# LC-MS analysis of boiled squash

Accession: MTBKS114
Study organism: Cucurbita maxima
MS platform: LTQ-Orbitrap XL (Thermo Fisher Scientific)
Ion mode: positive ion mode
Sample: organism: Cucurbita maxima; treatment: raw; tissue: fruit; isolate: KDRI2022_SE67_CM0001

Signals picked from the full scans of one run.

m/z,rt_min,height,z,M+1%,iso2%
812.991,35.13,2.0e5,-,-,-
1020.339,35.13,1.0e5,-,-,-
820.979,35.45,7.1e4,1,40,-
130.050,35.47,2.1e5,-,-,-
127.039,35.50,1.3e5,-,-,-
223.064,35.53,1.6e5,-,-,-
228.196,35.58,1.8e5,1,16,-
235.185,35.61,2.8e5,-,-,-
235.193,35.61,8.9e4,-,-,-
235.169,35.61,8.1e4,-,-,-
235.172,35.71,9.9e4,-,-,-
145.050,35.77,2.7e5,-,-,-
235.175,35.82,2.1e5,-,-,-
858.470,35.90,7.0e4,1,32,-
144.982,35.93,6.1e5,-,-,-
617.420,35.95,1.4e5,1,41,9
144.982,36.09,5.7e5,-,-,-
144.982,36.19,6.9e5,-,-,-
1146.755,36.19,3.3e5,-,-,-
146.980,36.19,3.0e5,-,-,-
817.989,36.19,1.4e5,-,-,-
235.175,36.22,2.1e5,-,-,-
144.982,36.30,5.9e5,-,-,-
694.401,36.30,7.9e4,1,35,-
235.175,36.38,2.0e5,-,-,-
378.044,36.40,1.1e5,1,7,-
235.188,36.40,8.4e4,-,-,-
235.169,36.46,7.9e4,-,-,-
235.175,36.54,2.0e5,-,-,-
235.186,36.54,1.4e5,-,-,-
858.470,36.56,8.5e4,1,45,-
404.207,36.64,5.5e5,1,24,-
425.136,36.64,4.4e5,1,22,6
811.310,36.64,1.9e5,1,46,12
795.335,36.64,1.0e5,1,42,-
621.353,36.64,8.9e4,1,36,-
762.211,36.64,8.5e4,1,37,84
995.454,36.64,8.2e4,1,55,23
173.154,36.67,2.6e5,1,10,-
617.420,36.67,1.7e5,1,40,-
1092.569,36.75,1.0e5,-,-,-
1092.318,36.83,1.5e5,1,18,-
1092.067,36.83,1.1e5,1,43,-
1092.819,36.83,9.5e4,-,-,-
235.169,36.86,7.6e4,-,-,-
1455.420,36.86,7.5e4,3,216,-
144.982,36.88,6.1e5,-,-,-
283.096,36.88,2.4e5,1,15,-
158.154,36.91,2.9e5,1,8,-
551.351,37.04,1.7e5,2,68,-
378.043,37.04,1.1e5,1,9,-
534.936,37.04,8.6e4,-,-,-
235.175,37.07,2.2e5,-,-,-
235.169,37.12,7.8e4,-,-,-
476.277,37.28,1.9e5,1,24,-
235.185,37.31,3.4e5,1,10,-
376.047,37.31,8.2e4,-,-,-
144.982,37.44,6.7e5,-,-,-
235.186,37.44,2.5e5,-,-,-
235.175,37.44,2.0e5,-,-,-
189.980,37.44,9.5e4,-,-,-
235.169,37.60,9.8e4,-,-,-
144.982,37.68,5.6e5,-,-,-
1252.434,37.73,1.5e5,-,-,-
145.050,37.76,2.6e5,-,-,-
953.786,37.76,1.2e5,-,-,-
1270.711,37.78,3.3e5,3,195,-
1252.184,37.84,1.8e5,1,19,-
953.535,37.84,9.6e4,2,86,-
1251.933,37.86,2.1e5,1,27,-
144.982,37.91,5.8e5,-,-,-
476.277,37.91,2.3e5,1,20,-
235.188,37.91,1.3e5,-,-,-
1251.682,37.97,1.2e5,1,102,-
304.300,37.99,1.1e5,1,20,-
144.982,38.02,6.5e5,-,-,-
235.175,38.02,2.3e5,-,-,-
235.169,38.02,8.3e4,-,-,-
235.175,38.23,2.2e5,-,-,-
615.404,38.28,5.7e5,1,42,11
235.172,38.34,9.6e4,-,-,-
235.184,38.42,3.2e5,1,12,-
376.046,38.42,8.1e4,1,14,-
696.417,38.44,1.1e5,1,28,-
235.169,38.44,8.7e4,-,-,-
235.175,38.47,2.8e5,-,-,-
518.324,38.57,3.3e5,1,25,-
195.088,38.76,6.3e5,-,-,-
327.008,38.79,2.0e5,1,10,102
331.002,38.84,7.3e4,-,-,-
235.169,38.86,1.0e5,1,17,-
738.507,39.05,1.3e5,-,-,-
235.184,39.07,2.9e5,-,-,-
235.175,39.10,2.7e5,-,-,-
235.191,39.10,1.3e5,1,11,-
376.045,39.10,7.0e4,1,14,-
534.936,39.12,9.6e4,-,-,-
696.417,39.18,1.3e5,1,35,-
599.409,39.18,1.2e5,1,48,12
701.372,39.18,9.1e4,1,37,-
195.088,39.28,6.6e5,-,-,-
518.324,39.28,4.2e5,1,32,-
102.091,39.28,1.0e5,-,-,-
535.271,39.41,1.1e5,-,-,-
235.188,39.47,1.9e5,-,-,-
615.404,39.47,1.3e5,1,41,11
449.675,39.47,1.0e5,2,55,-
297.112,39.47,8.6e4,1,16,-
146.980,39.62,3.2e5,-,-,-
378.042,39.62,1.3e5,-,-,-
376.046,39.62,7.3e4,1,15,27
478.293,39.68,4.9e5,1,22,-
235.174,39.70,2.3e5,-,-,-
541.949,39.81,7.0e4,-,-,-
376.048,39.94,9.5e4,-,-,-
235.170,39.94,8.9e4,1,19,-
144.982,39.99,6.5e5,-,-,-
1102.820,40.04,3.7e5,2,69,-
1102.570,40.04,3.0e5,2,149,-
1469.423,40.04,1.7e5,3,233,-
315.253,40.04,1.6e5,1,15,-
1102.319,40.04,1.4e5,-,-,-
297.242,40.04,8.6e4,1,15,-
1103.823,40.09,7.6e4,-,-,-
235.185,40.23,4.1e5,-,-,-
235.175,40.23,2.7e5,-,-,-
376.047,40.23,9.7e4,-,-,-
144.982,40.25,6.6e5,-,-,-
288.253,40.25,5.4e5,1,16,-
378.047,40.25,9.3e4,-,-,-
534.936,40.28,9.3e4,-,-,-
235.190,40.33,1.0e5,-,-,-
343.266,40.38,1.3e5,1,24,-
235.170,40.38,9.0e4,-,-,-
235.185,40.44,3.6e5,-,-,-
376.048,40.44,9.3e4,-,-,-
376.028,40.52,7.2e4,-,-,-
541.615,40.57,2.5e5,-,-,-
535.270,40.62,7.5e4,-,-,-
785.590,40.73,1.8e5,-,-,-
532.348,40.78,8.8e4,1,24,-
497.311,40.78,7.0e4,1,31,-
537.303,40.80,7.4e4,1,32,-
784.587,40.85,3.5e5,-,-,-
194.118,40.88,3.1e5,1,9,-
235.175,40.88,2.2e5,-,-,-
235.168,40.93,8.9e4,1,15,-
235.175,40.98,3.2e5,-,-,-
332.331,40.98,1.5e5,1,23,-
376.027,40.98,9.6e4,-,-,-
235.169,41.04,9.1e4,-,-,-
780.543,41.27,1.5e5,-,-,-
235.193,41.41,9.9e4,1,16,-
146.980,41.43,3.4e5,-,-,-
520.340,41.46,6.3e5,1,34,4
235.185,41.48,3.2e5,-,-,-
376.048,41.48,7.9e4,-,-,-
454.293,41.56,1.8e5,1,16,-
800.520,41.61,9.7e4,-,-,-
358.368,41.64,1.3e5,1,29,-
599.409,41.80,5.6e5,1,45,-
376.049,41.82,7.7e4,-,-,-
235.176,41.87,2.8e5,-,-,-
235.170,41.87,9.8e4,-,-,-
235.187,41.93,2.0e5,-,-,-
235.191,42.13,1.2e5,1,11,-
235.175,42.16,3.1e5,-,-,-
277.216,42.18,2.3e5,1,16,-
170.096,42.21,6.7e5,1,11,-
381.243,42.23,1.2e5,1,24,-
213.148,42.26,3.4e5,1,14,-
235.169,42.34,1.2e5,1,14,-
341.251,42.34,9.8e4,-,-,-
542.322,42.34,7.3e4,1,31,-
235.175,42.41,2.5e5,-,-,-
376.030,42.41,7.2e4,-,-,-
535.271,42.41,7.1e4,-,-,-
235.174,42.44,1.3e5,-,-,-
476.275,42.46,1.4e5,1,19,-
534.936,42.49,7.9e4,-,-,-
144.982,42.54,6.5e5,-,-,-
376.046,42.59,9.2e4,-,-,-
204.087,42.62,1.2e5,-,-,-
235.192,42.67,1.1e5,-,-,-
376.027,42.69,8.6e4,-,-,-
758.560,42.71,3.7e5,-,-,-
599.409,42.71,9.5e4,1,43,-
235.185,42.76,3.6e5,-,-,-
480.308,42.86,3.2e5,1,24,-
714.507,42.99,1.6e5,-,-,-
236.178,43.06,1.9e5,-,-,-
235.190,43.11,1.1e5,-,-,-
499.326,43.34,8.5e4,1,29,-
539.319,43.34,7.2e4,1,30,-
235.176,43.52,2.3e5,-,-,-
376.027,43.52,7.7e4,-,-,-
376.048,43.52,7.5e4,-,-,-
195.088,43.57,4.3e5,-,-,-
235.185,43.57,2.8e5,-,-,-
480.308,43.72,2.8e5,1,22,-
360.362,43.80,1.1e5,1,25,-
1118.723,43.85,2.7e5,1,72,-
235.175,43.87,2.9e5,-,-,-
146.980,43.90,4.3e5,1,5,-
207.159,43.90,2.4e5,-,-,-
235.169,43.92,1.0e5,-,-,-
293.211,43.92,9.5e4,1,17,-
376.028,44.00,1.1e5,-,-,-
782.546,44.00,7.7e4,-,-,-
539.319,44.02,7.3e4,1,37,-
235.186,44.10,2.8e5,1,15,-
376.050,44.10,7.4e4,-,-,-
782.532,44.10,7.2e4,-,-,-
200.201,44.20,7.3e4,-,-,-
380.041,44.32,1.0e5,-,-,-
496.340,44.35,7.5e4,1,30,-
279.232,44.40,1.5e5,1,21,-
740.452,44.42,8.8e4,1,44,-
235.187,44.45,1.7e5,-,-,-
235.169,44.52,1.0e5,-,-,-
535.270,44.57,7.4e4,-,-,-
235.176,44.64,2.3e5,-,-,-
376.030,44.64,7.4e4,-,-,-
782.600,44.87,7.0e4,1,41,-
235.175,45.02,3.5e5,-,-,-
376.026,45.02,1.1e5,-,-,-
376.051,45.02,7.0e4,-,-,-
360.978,45.07,1.9e5,-,-,-
235.170,45.07,9.7e4,-,-,-
655.031,45.12,9.8e4,1,19,59
358.980,45.14,4.3e5,1,10,-
534.937,45.34,8.7e4,-,-,-
1102.700,45.39,4.3e5,-,-,-
1139.652,45.39,2.4e5,1,64,-
1202.701,45.39,7.7e4,-,-,-
235.186,45.44,2.6e5,-,-,-
380.041,45.47,9.2e4,-,-,-
235.185,45.52,4.3e5,1,9,-
376.046,45.54,1.2e5,1,16,-
782.592,45.54,8.6e4,-,-,-
235.176,45.57,3.4e5,-,-,-
1390.844,45.57,2.4e5,1,77,-
1201.698,45.57,1.9e5,-,-,-
784.593,45.57,9.1e4,-,-,-
378.042,45.64,1.5e5,-,-,-
295.227,45.67,1.8e5,1,23,-
235.169,45.69,9.9e4,-,-,-
316.285,45.72,5.6e5,1,16,-
235.175,45.72,3.2e5,-,-,-
338.266,45.74,2.1e5,1,19,-
376.028,45.74,1.0e5,-,-,-
235.170,45.85,1.0e5,-,-,-
235.191,45.85,9.9e4,-,-,-
518.322,45.90,3.0e5,1,22,-
1388.828,45.90,7.4e4,-,-,-
1104.614,45.90,7.0e4,1,60,21
224.186,45.92,1.4e5,-,-,-
174.128,45.95,2.1e5,-,-,-
235.185,45.97,3.4e5,1,10,-
295.227,46.07,2.2e5,1,17,-
235.176,46.17,1.8e5,-,-,-
544.337,46.17,7.4e4,-,-,-
522.355,46.20,5.0e5,-,-,-
583.415,46.22,2.1e5,1,38,9
601.425,46.22,1.7e5,1,44,-
618.428,46.22,9.0e4,1,40,-
523.359,46.27,1.2e5,-,-,-
406.329,46.30,9.7e4,-,-,-
803.539,46.32,3.6e5,-,-,-
235.169,46.42,1.1e5,1,15,-
376.048,46.42,8.8e4,-,-,-
534.936,46.49,7.3e4,-,-,-
235.175,46.57,2.4e5,-,-,-
376.027,46.57,8.8e4,-,-,-
716.523,46.59,3.4e5,1,43,-
235.187,46.59,1.9e5,-,-,-
820.526,46.59,1.3e5,-,-,-
527.204,46.62,1.2e5,1,30,-
378.048,46.72,7.3e4,-,-,-
235.191,46.79,1.4e5,1,14,-
1392.851,46.82,8.8e4,-,-,-
376.028,46.92,8.2e4,-,-,-
535.271,46.99,9.2e4,-,-,-
1201.196,47.04,1.4e5,-,-,-
534.936,47.12,8.3e4,-,-,-
1202.200,47.14,1.5e5,-,-,-
207.159,47.22,2.5e5,-,-,-
235.169,47.22,1.1e5,-,-,-
290.075,47.22,8.1e4,-,-,-
872.539,47.22,7.3e4,-,-,-
541.334,47.27,7.3e4,-,-,-
235.176,47.29,2.8e5,-,-,-
583.414,47.37,1.7e5,1,45,11
635.431,47.37,1.1e5,1,40,-
601.425,47.37,9.3e4,1,38,-
618.426,47.37,7.0e4,1,45,-
394.329,47.42,7.9e4,-,-,-
235.175,47.44,2.6e5,-,-,-
535.270,47.47,9.3e4,-,-,-
376.027,47.64,8.3e4,-,-,-
279.159,47.66,1.1e5,1,20,-
235.194,47.66,7.7e4,-,-,-
1412.826,47.69,8.0e4,-,-,-
235.175,47.71,3.2e5,-,-,-
376.045,47.71,1.4e5,1,17,-
297.242,47.84,8.6e4,-,-,-
378.022,47.84,7.2e4,-,-,-
343.148,47.86,7.1e4,-,-,-
235.187,47.91,2.3e5,-,-,-
617.420,47.96,1.3e5,1,62,-
320.256,48.09,1.3e5,1,22,-
376.028,48.09,9.4e4,-,-,-
283.263,48.13,2.7e5,1,17,-
235.175,48.29,2.7e5,-,-,-
601.425,48.29,8.7e4,1,46,-
522.355,48.31,4.4e5,1,28,-
380.041,48.31,1.2e5,-,-,-
146.980,48.34,5.8e5,1,4,-
235.168,48.34,1.1e5,-,-,-
583.415,48.34,8.2e4,1,55,-
544.337,48.36,1.7e5,1,30,-
378.023,48.39,7.3e4,-,-,-
378.046,48.41,1.3e5,-,-,-
235.175,48.44,3.2e5,-,-,-
235.196,48.49,7.6e4,-,-,-
235.185,48.56,5.4e5,-,-,-
545.308,48.56,7.6e4,1,26,-
226.159,48.69,2.3e5,1,16,-
1072.222,48.76,1.9e5,3,127,-
1073.559,48.84,1.0e5,-,-,-
565.404,48.86,1.7e5,1,42,11
376.026,49.07,8.1e4,-,-,-
307.988,49.07,8.0e4,1,25,-
378.023,49.07,7.4e4,-,-,-
711.539,49.09,7.6e4,1,36,-
235.185,49.14,5.6e5,-,-,-
376.047,49.14,1.8e5,-,-,-
235.175,49.19,2.5e5,-,-,-
352.246,49.24,7.6e4,-,-,-
403.232,49.29,1.4e5,1,19,-
425.214,49.32,5.7e5,1,18,-
235.185,49.39,3.4e5,1,15,12
235.169,49.39,1.3e5,1,13,-
857.204,49.39,1.2e5,-,-,-
376.048,49.39,1.2e5,1,16,89
850.251,49.39,9.3e4,1,70,-
235.175,49.42,3.8e5,-,-,-
855.207,49.42,2.2e5,-,-,-
376.029,49.42,1.2e5,-,-,-
118.086,49.42,7.8e4,-,-,-
871.181,49.42,7.5e4,-,-,-
327.271,49.49,2.2e5,-,-,-
625.267,49.49,1.7e5,1,36,-
856.207,49.54,1.4e5,-,-,-
215.125,49.54,8.1e4,-,-,-
367.264,49.57,9.9e4,-,-,-
284.295,49.59,5.0e5,-,-,-
124.087,49.59,1.4e5,-,-,-
409.274,49.59,1.2e5,1,23,-
235.192,49.59,1.2e5,1,15,-
257.162,49.59,8.5e4,-,-,-
309.987,49.59,7.9e4,-,-,-
489.227,49.62,1.9e5,1,30,-
228.232,49.62,7.0e4,-,-,-
527.183,49.64,5.8e5,1,32,-
506.254,49.64,1.7e5,1,36,-
534.285,49.64,1.2e5,1,39,-
864.258,49.67,9.9e4,1,36,81
285.298,49.67,8.6e4,-,-,-
641.408,49.89,5.8e5,1,14,-
617.420,49.89,2.5e5,1,47,10
1256.819,49.89,9.2e4,1,49,-
352.246,49.91,1.1e5,1,20,-
615.404,49.96,3.3e5,1,40,-
235.191,49.96,1.4e5,-,-,-
1255.815,49.96,1.1e5,-,-,-
655.899,49.96,7.1e4,-,-,-
378.046,49.99,1.3e5,-,-,-
376.048,49.99,9.7e4,-,-,-
601.416,49.99,7.7e4,-,-,-
299.200,50.01,1.5e5,2,39,-
656.379,50.01,7.9e4,1,24,-
600.413,50.08,3.4e5,-,-,-
235.175,50.08,3.2e5,-,-,-
655.376,50.08,1.9e5,-,-,-
581.399,50.08,1.8e5,1,36,-
359.125,50.08,1.3e5,-,-,-
399.065,50.08,9.6e4,-,-,-
429.318,50.08,9.0e4,1,26,-
376.029,50.13,9.9e4,-,-,-
385.292,50.25,1.0e5,1,27,-
561.397,50.25,7.7e4,1,25,-
236.178,50.28,2.6e5,-,-,-
235.168,50.28,1.1e5,-,-,-
350.266,50.30,2.2e5,1,22,-
235.187,50.33,2.3e5,-,-,-
341.266,50.33,8.3e4,-,-,-
609.257,50.33,7.4e4,-,-,-
517.371,50.43,8.4e4,1,23,-
409.274,50.45,7.6e4,1,35,-
